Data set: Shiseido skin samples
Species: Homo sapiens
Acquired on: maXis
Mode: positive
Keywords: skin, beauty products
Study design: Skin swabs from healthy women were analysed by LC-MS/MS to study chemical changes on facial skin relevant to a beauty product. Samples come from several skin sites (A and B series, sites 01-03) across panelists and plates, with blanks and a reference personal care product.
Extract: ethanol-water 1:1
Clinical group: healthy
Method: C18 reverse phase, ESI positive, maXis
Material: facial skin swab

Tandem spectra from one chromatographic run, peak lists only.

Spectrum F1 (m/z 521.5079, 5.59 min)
519.3269:48 516.7687:38 516.5226:43 507.4900:100 507.4422:35 500.3161:36 498.9919:34 498.6602:44 498.4847:53 480.4879:42 451.9544:55 433.2258:36 426.8390:58 417.8023:31 416.7766:43 404.4919:31 351.8289:33 340.9235:33 322.8878:34 308.1502:34 283.0013:32 191.1235:63 186.9839:37 184.0732:47 152.9981:29 147.0961:31 140.9913:31 89.0614:39

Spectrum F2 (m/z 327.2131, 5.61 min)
327.2150:100 310.3394:5 310.2853:26 308.3310:19 307.2191:19 290.8911:15 273.1812:23 266.9538:19 248.9264:7 205.1122:11 169.1588:20 160.9386:5 109.0975:10 95.0145:3

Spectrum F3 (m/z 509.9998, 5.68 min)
508.0054:61 507.4903:100 498.5009:62 488.1815:21 483.7240:17 472.1412:24 460.4909:21 459.8388:21 453.9485:32 451.4922:18 442.4703:25 433.9449:36 432.4779:28 427.8324:20 418.4424:22 395.9079:19 387.3017:28 366.8626:21 358.0541:19 345.1514:19 330.9703:23 321.9292:15 302.1829:16 253.2311:24 157.9944:17 133.0867:16 130.9934:19 95.0089:24

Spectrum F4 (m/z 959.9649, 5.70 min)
957.9624:77 957.0679:84 944.5785:79 938.5237:44 867.8484:45 857.7255:53 842.9021:57 793.6642:58 780.9295:93 752.0165:56 726.2101:62 713.3258:55 703.1506:70 697.7821:66 693.4073:95 683.1935:63 670.9155:71 583.8212:67 565.9600:55 438.9989:85 436.7548:100 422.3315:48 387.1634:46 381.6753:68 345.1114:65 274.9147:91 252.0884:54 224.1455:97

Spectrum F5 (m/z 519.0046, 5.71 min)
517.4016:29 517.3058:48 517.2632:22 511.0136:21 507.9892:26 507.5007:100 504.4219:22 498.5010:43 497.0005:25 480.5027:58 442.9884:28 424.4904:29 404.4960:35 395.4813:21 380.7764:26 377.2043:23 338.2829:29 330.8877:21 282.1119:23 247.9334:25 247.9122:21 223.0930:29 219.8901:21 210.9563:22 185.0790:23 184.0756:42 121.0359:26 103.0738:30

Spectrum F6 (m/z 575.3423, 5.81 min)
575.3389:100 573.3157:14 572.4431:6 557.2482:4 515.3500:6 504.5351:6 490.3122:7 485.7980:11 483.2617:6 469.8324:7 459.2704:5 447.4840:11 407.2063:4 403.1958:4 393.2440:4 387.1532:4 380.9752:6 367.1418:7 360.3648:6 351.3624:9 349.0228:4 343.1818:12 331.9792:8 315.1761:5 309.2810:6 301.1285:5 262.1484:9 219.1585:6

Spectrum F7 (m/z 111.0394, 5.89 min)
106.0324:62 100.0313:98 99.0123:40 97.0279:100 92.9434:35 88.0238:98 82.0232:32 79.0199:78

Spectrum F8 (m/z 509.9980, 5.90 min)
508.0532:14 508.0190:24 507.4945:100 506.8194:30 501.7982:13 498.9967:26 498.5039:18 457.4761:17 451.9889:14 451.4892:13 448.5014:13 434.9464:13 431.2523:14 421.0441:17 357.1495:17 353.0623:16 299.9634:20 280.9992:18 241.9100:13 233.1650:17 222.9537:15 212.9256:17 207.0581:13 191.0543:13 177.1129:14 147.1165:21 107.0854:16 87.0800:18

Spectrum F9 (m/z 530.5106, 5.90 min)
528.4075:72 527.8418:58 527.3372:50 519.9756:54 519.0002:67 507.9870:46 507.4948:100 506.6149:73 498.4988:58 490.2996:48 468.8206:71 451.4918:64 433.2527:39 422.1718:49 415.6700:49 395.4859:64 389.6852:58 378.4578:67 350.9615:45 327.8864:81 324.8766:48 285.9977:43 274.1854:52 225.1087:59 217.8925:75 211.0604:51 177.0560:53 150.0928:53

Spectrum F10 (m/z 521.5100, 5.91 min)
519.3373:27 519.0018:31 512.2462:33 507.9937:31 507.4942:100 502.8453:20 501.1291:25 498.4942:39 471.7637:27 464.8254:29 454.9300:18 453.4752:28 452.7697:24 448.9179:41 442.5000:31 366.9965:18 333.2561:19 320.9109:28 319.9369:19 309.1683:19 261.1443:24 247.0650:24 228.9033:21 227.1249:24 210.0921:24 150.9693:38 133.0803:20 109.1023:21

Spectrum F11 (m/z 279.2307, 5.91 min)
269.9206:63 252.7165:37 248.9424:95 237.1893:62 237.0733:96 236.9150:92 234.1232:100 209.0677:50 205.1440:12 197.1487:90 196.0601:71 195.9072:40 195.1376:100 173.1307:72 161.1013:57 158.9046:27 151.1452:81 149.1289:86 123.1436:65 123.0795:70 109.1126:50 99.0776:53 96.0859:62 81.0605:76

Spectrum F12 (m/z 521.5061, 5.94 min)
519.3478:25 519.2735:39 518.3370:42 515.4214:28 509.9980:20 507.4966:100 503.7568:22 498.5035:31 496.8118:24 496.0798:22 490.7811:19 487.2946:22 481.1465:18 452.0016:27 451.4736:19 442.4824:23 408.8279:21 386.9712:27 341.9333:32 341.1325:25 330.9203:24 311.9678:20 301.8577:25 293.1527:19 284.8581:24 202.0860:24 184.0719:60 150.9691:28
